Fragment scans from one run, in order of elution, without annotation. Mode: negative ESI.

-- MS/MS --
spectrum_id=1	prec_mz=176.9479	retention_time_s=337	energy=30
94.9790 8.38 / 140.1540 1.47 / 156.9414 100.00 /
158.9368 9.45 / 169.1383 1.43 / 174.9531 2.56 /
176.9483 13.71

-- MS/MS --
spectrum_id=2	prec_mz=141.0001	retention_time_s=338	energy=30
89.6328 70.41 / 92.8174 96.09 / 100.3074 95.90 /
101.6397 100.00 / 109.1435 78.81 / 117.7864 74.46

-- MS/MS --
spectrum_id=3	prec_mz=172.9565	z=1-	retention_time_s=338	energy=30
76.9684 1.89 / 154.9458 100.00 / 172.9565 21.41

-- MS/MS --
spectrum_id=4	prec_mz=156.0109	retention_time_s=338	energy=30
78.9717 1.90 / 79.9794 3.35 / 92.0490 46.90 /
156.0109 100.00

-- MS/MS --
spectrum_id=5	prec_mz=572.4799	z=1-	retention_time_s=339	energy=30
79.9459 24.38 / 128.8913 32.91 / 128.9071 25.29 /
197.1616 100.00 / 197.1821 50.00 / 213.0918 24.44 /
276.8679 26.20 / 570.7110 31.08

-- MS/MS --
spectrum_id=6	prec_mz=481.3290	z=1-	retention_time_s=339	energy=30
82.9554 100.00 / 380.6940 95.85 / 391.2364 94.38 /
415.7920 93.46

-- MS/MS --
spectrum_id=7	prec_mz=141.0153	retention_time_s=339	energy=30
71.4893 86.23 / 80.2710 93.07 / 93.4324 100.00 /
109.5499 77.49 / 110.8158 94.24 / 127.9794 89.75

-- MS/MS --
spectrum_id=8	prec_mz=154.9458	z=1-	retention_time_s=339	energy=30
72.9913 5.43 / 142.8958 1.05 / 154.9458 100.00

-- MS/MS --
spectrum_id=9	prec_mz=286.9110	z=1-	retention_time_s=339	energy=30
78.9001 1.74 / 214.9139 2.99 / 232.9235 100.00 /
281.7894 1.56

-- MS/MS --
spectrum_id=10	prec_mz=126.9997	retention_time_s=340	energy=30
74.9772 84.42 / 89.2559 100.00

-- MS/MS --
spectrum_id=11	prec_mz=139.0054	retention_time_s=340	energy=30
71.0695 4.78 / 85.3976 5.63 / 96.9585 100.00 /
106.5677 4.83 / 139.0054 34.99

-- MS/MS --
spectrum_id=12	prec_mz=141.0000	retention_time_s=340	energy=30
73.9652 75.29 / 77.0149 77.93 / 82.9935 100.00 /
83.9791 68.70 / 87.0033 74.32 / 90.0781 78.17 /
98.0110 82.28 / 109.9203 68.90 / 111.8710 80.42 /
116.9527 93.99 / 118.9644 74.32 / 119.9317 80.91 /
120.0702 70.17 / 130.0440 93.36 / 131.8990 94.82 /
134.9613 78.12

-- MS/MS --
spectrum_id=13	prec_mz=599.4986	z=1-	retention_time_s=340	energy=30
71.8763 67.29 / 74.0263 69.38 / 121.9958 61.28 /
288.2938 67.43 / 294.1599 70.61 / 304.1911 72.66 /
304.2242 100.00 / 409.4280 69.68 / 519.5609 71.48

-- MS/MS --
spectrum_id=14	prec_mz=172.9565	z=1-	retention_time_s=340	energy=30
76.9682 1.87 / 154.9458 100.00 / 154.9763 1.47 /
172.9564 20.08

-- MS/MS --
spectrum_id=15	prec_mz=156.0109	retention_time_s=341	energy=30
78.9721 1.17 / 79.9796 1.70 / 92.0490 45.43 /
156.0109 100.00

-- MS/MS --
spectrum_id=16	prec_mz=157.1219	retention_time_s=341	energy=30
75.0071 6.09 / 89.0223 2.93 / 93.0524 12.87 /
96.9745 3.58 / 98.9376 14.48 / 111.0805 2.86 /
113.9247 72.66 / 153.9631 3.10 / 157.1217 100.00

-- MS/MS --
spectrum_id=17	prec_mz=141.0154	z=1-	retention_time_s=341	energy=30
74.4932 99.22 / 74.4986 96.78 / 75.6805 94.82 /
98.1636 96.24 / 106.0586 100.00

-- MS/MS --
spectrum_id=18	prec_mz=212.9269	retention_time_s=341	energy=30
92.0490 14.32 / 93.0522 16.74 / 136.0422 14.50 /
137.0455 9.72 / 141.0001 13.13 / 142.0034 16.48 /
147.0995 44.40 / 148.1117 9.23 / 149.1151 100.00 /
156.0112 8.30 / 157.0143 13.08

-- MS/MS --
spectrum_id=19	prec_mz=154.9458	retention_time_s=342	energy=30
72.9915 5.38 / 108.0538 1.08 / 154.9458 100.00

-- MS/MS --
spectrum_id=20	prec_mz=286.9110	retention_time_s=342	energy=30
112.8560 1.90 / 112.9180 1.74 / 157.9515 1.97 /
203.1151 2.55 / 214.9140 4.21 / 232.8972 3.10 /
232.9235 100.00 / 243.0000 2.06

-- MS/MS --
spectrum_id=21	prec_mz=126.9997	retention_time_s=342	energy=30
81.0736 96.55 / 81.8722 100.00 / 85.0739 97.10

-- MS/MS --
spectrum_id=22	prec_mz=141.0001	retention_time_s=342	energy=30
120.0376 100.00

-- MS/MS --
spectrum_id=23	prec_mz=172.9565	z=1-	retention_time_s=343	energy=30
76.9683 1.74 / 154.9149 1.17 / 154.9458 100.00 /
172.9565 20.18

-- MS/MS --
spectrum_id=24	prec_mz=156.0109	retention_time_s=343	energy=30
78.9717 2.66 / 79.9796 3.24 / 92.0490 46.12 /
156.0110 100.00

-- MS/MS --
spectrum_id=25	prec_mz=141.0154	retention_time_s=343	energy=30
93.0569 100.00 / 98.5592 96.48

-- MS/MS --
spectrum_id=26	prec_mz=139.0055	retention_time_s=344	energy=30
76.6289 3.27 / 81.6168 3.85 / 96.9585 100.00 /
139.0055 23.13

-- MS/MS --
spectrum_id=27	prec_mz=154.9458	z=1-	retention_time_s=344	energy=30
72.9913 4.33 / 102.0430 0.97 / 111.0797 1.26 /
154.9458 100.00

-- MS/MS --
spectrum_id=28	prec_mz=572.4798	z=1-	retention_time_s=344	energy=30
72.6159 76.27 / 303.7258 74.17 / 320.0315 100.00

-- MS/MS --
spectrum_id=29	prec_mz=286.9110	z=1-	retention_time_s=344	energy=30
70.7656 2.07 / 71.8692 2.08 / 100.2667 1.97 /
102.1665 2.03 / 202.7180 2.84 / 202.7363 1.94 /
214.9125 3.85 / 232.9236 100.00

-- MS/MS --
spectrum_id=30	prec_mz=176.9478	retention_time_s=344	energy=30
94.9790 6.44 / 156.9415 100.00 / 158.9379 8.56 /
174.9533 2.25 / 176.9478 17.52

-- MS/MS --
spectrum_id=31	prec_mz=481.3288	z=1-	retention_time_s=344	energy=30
85.9610 62.40 / 88.0078 72.12 / 171.1431 84.47 /
236.8812 74.71 / 391.2343 100.00

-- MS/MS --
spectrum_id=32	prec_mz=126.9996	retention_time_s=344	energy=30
80.5852 97.89 / 117.3110 100.00

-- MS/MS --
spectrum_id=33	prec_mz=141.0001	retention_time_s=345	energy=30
73.9689 100.00 / 74.8846 79.25 / 74.9459 83.54 /
88.9289 85.89 / 89.0995 82.28 / 95.1194 80.52 /
103.9032 88.77 / 103.9577 94.82 / 109.9958 79.30 /
112.1318 91.65 / 123.0195 92.29 / 138.8908 82.62

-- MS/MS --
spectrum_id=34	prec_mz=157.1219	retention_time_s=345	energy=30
74.0018 2.79 / 75.0072 9.58 / 93.0524 10.05 /
96.9748 2.64 / 98.9377 17.86 / 113.9246 71.63 /
157.1219 100.00

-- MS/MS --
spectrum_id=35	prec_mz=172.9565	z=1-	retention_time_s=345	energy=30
76.9683 1.88 / 154.9458 100.00 / 172.9565 19.12

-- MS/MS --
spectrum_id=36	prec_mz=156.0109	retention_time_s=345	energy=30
78.9716 1.77 / 79.0577 0.76 / 79.9795 3.69 /
92.0490 45.09 / 147.8869 0.80 / 156.0110 100.00

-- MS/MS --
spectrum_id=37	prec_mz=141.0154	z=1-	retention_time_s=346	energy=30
90.4076 100.00 / 105.2206 92.87

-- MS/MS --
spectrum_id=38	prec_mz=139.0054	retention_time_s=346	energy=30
96.9585 100.00 / 139.0054 33.86

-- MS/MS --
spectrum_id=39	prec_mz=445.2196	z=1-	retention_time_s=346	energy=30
203.1240 68.84 / 245.1527 100.00 / 291.3065 78.72 /
291.3506 66.92

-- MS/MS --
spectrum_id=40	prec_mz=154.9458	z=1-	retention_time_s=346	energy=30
72.9913 5.30 / 141.3409 1.23 / 154.9459 100.00

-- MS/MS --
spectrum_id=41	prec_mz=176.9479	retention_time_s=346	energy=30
94.9789 9.63 / 156.9414 100.00 / 158.9373 10.03 /
174.9535 3.34 / 176.9478 17.36

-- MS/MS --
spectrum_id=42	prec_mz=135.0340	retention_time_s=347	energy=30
98.9583 100.00 / 107.5128 87.79 / 130.0115 98.24

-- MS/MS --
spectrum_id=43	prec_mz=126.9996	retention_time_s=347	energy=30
70.1309 100.00 / 117.7756 84.25

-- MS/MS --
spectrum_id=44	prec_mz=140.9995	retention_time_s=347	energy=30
70.5366 93.99 / 83.7226 100.00 / 108.5762 91.46 /
134.2654 92.29

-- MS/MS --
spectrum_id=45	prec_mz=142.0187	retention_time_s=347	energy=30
79.0963 100.00 / 83.7523 96.28

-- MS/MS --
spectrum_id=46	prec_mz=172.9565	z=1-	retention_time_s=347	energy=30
76.9684 1.98 / 154.9458 100.00 / 154.9765 1.18 /
172.9564 20.10

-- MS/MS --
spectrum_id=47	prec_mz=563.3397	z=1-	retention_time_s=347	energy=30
199.1145 1.07 / 304.2097 1.18 / 422.4078 1.04 /
493.2614 100.00 / 493.3442 1.77 / 563.3348 3.01

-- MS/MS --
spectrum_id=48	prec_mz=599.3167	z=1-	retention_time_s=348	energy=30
92.0602 19.48 / 196.8016 22.42 / 233.7687 17.48 /
291.2996 21.24 / 493.2624 100.00

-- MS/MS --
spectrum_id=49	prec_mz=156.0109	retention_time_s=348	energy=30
76.0882 0.88 / 78.9717 1.76 / 79.9795 3.74 /
92.0490 47.34 / 149.9399 0.70 / 156.0109 100.00

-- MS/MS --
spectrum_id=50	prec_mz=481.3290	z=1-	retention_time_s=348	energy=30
147.9369 92.29 / 203.1265 100.00 / 328.6707 81.05 /
342.2914 80.22

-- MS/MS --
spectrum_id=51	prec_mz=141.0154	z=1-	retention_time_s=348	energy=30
89.7653 92.09 / 93.8237 100.00

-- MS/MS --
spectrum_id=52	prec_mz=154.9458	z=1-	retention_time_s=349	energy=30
72.9915 5.45 / 84.0546 0.98 / 86.8628 1.13 /
113.0593 1.19 / 154.9458 100.00

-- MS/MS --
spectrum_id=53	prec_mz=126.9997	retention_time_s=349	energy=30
76.5094 100.00 / 86.2279 80.73 / 119.5890 85.71

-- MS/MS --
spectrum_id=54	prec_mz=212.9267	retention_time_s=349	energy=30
92.0489 17.83 / 93.0521 21.54 / 136.0424 17.45 /
137.0452 8.44 / 141.0004 16.37 / 142.0032 19.03 /
147.0994 51.94 / 148.1118 8.97 / 149.1151 100.00 /
156.0111 9.48 / 157.0143 13.56

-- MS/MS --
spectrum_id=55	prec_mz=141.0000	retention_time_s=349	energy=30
87.9717 84.57 / 91.9479 100.00 / 95.3740 88.09 /
109.3654 79.10

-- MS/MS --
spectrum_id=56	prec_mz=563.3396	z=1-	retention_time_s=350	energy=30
199.1147 1.59 / 493.2615 100.00 / 563.3377 3.67

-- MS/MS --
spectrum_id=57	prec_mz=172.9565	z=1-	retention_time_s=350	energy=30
76.9683 2.07 / 154.9458 100.00 / 172.9564 19.68

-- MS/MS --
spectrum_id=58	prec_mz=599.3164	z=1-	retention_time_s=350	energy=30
94.9051 10.85 / 203.1243 10.57 / 493.2581 100.00 /
563.3376 16.80

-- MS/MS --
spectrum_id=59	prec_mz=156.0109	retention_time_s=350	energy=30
78.9716 3.31 / 79.9796 1.12 / 92.0489 48.00 /
120.9347 0.86 / 156.0109 100.00

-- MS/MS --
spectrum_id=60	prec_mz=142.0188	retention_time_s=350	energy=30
82.6282 100.00 / 135.7493 88.95

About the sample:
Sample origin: Homo sapiens
MS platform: Thermo Q Exactive Plus Orbitrap
Time: time point 7
Method: CSH, negative mode
Material: jejunum lumen supernatant
Sample: factor: Time point 7
Title: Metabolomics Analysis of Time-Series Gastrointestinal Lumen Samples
